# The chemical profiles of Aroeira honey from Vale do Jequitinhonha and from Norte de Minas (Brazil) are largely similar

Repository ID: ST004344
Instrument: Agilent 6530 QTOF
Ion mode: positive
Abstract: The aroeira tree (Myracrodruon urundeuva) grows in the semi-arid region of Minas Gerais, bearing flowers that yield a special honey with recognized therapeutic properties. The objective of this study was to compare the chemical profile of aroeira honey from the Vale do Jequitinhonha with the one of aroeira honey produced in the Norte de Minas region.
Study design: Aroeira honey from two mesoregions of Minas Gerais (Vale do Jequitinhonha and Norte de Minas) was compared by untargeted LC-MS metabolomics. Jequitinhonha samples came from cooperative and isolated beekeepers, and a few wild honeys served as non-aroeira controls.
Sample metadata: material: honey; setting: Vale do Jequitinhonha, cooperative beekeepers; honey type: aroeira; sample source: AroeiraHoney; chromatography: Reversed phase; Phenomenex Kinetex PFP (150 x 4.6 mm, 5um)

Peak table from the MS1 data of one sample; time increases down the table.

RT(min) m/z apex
8.18 127.072 1.2e3
8.18 311.136 1.2e3
8.19 114.091 3.0e3
8.19 323.110 1.3e3
8.19 351.085 1.2e3
8.20 565.272 1.8e3
8.20 111.044 1.1e3
8.22 451.169 2.9e3
8.22 279.134 2.7e3
8.22 347.126 2.4e3
8.22 148.073 1.1e3
8.23 334.107 1.4e3
8.23 151.110 1.2e3
8.23 551.228 1.1e3
8.24 225.110 3.7e3
8.24 158.059 1.6e3
8.24 186.148 1.5e3
8.24 156.079 1.1e3
8.24 139.111 1.1e3
8.24 351.079 1.1e3
8.24 347.122 2.6e3
8.24 134.892 1.5e3
8.24 405.157 1.4e3
8.26 218.065 2.4e3
8.26 127.038 1.3e3
8.26 151.113 1.3e3
8.26 116.932 1.2e3
8.27 188.070 4.2e3
8.27 321.144 3.4e3
8.27 129.102 1.3e3
8.27 533.216 1.2e3
8.28 303.137 3.1e3
8.28 276.123 2.9e3
8.28 162.054 2.7e3
8.28 149.061 1.6e3
8.28 175.920 1.2e3
8.28 324.106 1.1e3
8.28 125.096 1.1e3
8.29 324.164 3.2e3
8.29 211.087 2.0e3
8.29 373.181 1.5e3
8.29 207.111 1.4e3
8.29 183.097 1.3e3
8.29 289.088 1.1e3
8.29 174.074 1.3e3
8.29 349.096 1.1e3
8.29 230.101 1.1e3
8.30 135.044 2.8e3
8.30 290.114 2.4e3
8.30 217.104 1.7e3
8.31 249.122 1.7e3
8.31 152.983 1.3e3
8.31 279.161 1.2e3
8.32 122.055 1.2e3
8.33 334.111 1.6e3
8.33 329.111 1.5e3
8.34 410.135 2.6e3
8.34 233.136 1.6e3
8.34 309.126 1.5e3
8.35 208.108 1.9e3
8.35 267.070 1.5e3
8.35 315.158 1.3e3
8.35 138.964 1.1e3
8.35 272.185 1.1e3
8.35 225.107 1.1e3
8.35 216.979 1.1e3
8.36 133.064 1.9e3
8.36 259.082 1.4e3
8.37 128.951 2.3e3
8.37 245.095 1.4e3
8.38 274.106 3.3e3
8.38 156.078 1.2e3
8.39 304.129 3.4e3
8.39 267.120 2.6e3
8.39 329.172 1.9e3
8.39 127.073 1.3e3
8.40 242.083 1.5e3
8.40 463.171 1.5e3
8.40 234.146 1.2e3
8.40 201.121 1.1e3
8.40 331.124 1.3e3
8.40 166.959 1.2e3
8.41 315.154 1.3e3
8.41 144.102 1.1e3
8.42 355.187 2.1e3
8.42 151.112 1.3e3
8.43 279.135 2.4e3
8.43 199.086 2.3e3
8.43 400.153 1.5e3
8.43 310.127 1.4e3
8.43 140.954 1.1e3
8.44 321.125 3.0e3
8.44 283.176 2.8e3
8.44 375.156 1.3e3
8.44 134.942 1.1e3
8.45 289.096 1.6e3
8.45 349.096 1.6e3
8.45 122.968 1.3e3
8.46 499.142 4.5e3
8.46 135.044 2.3e3
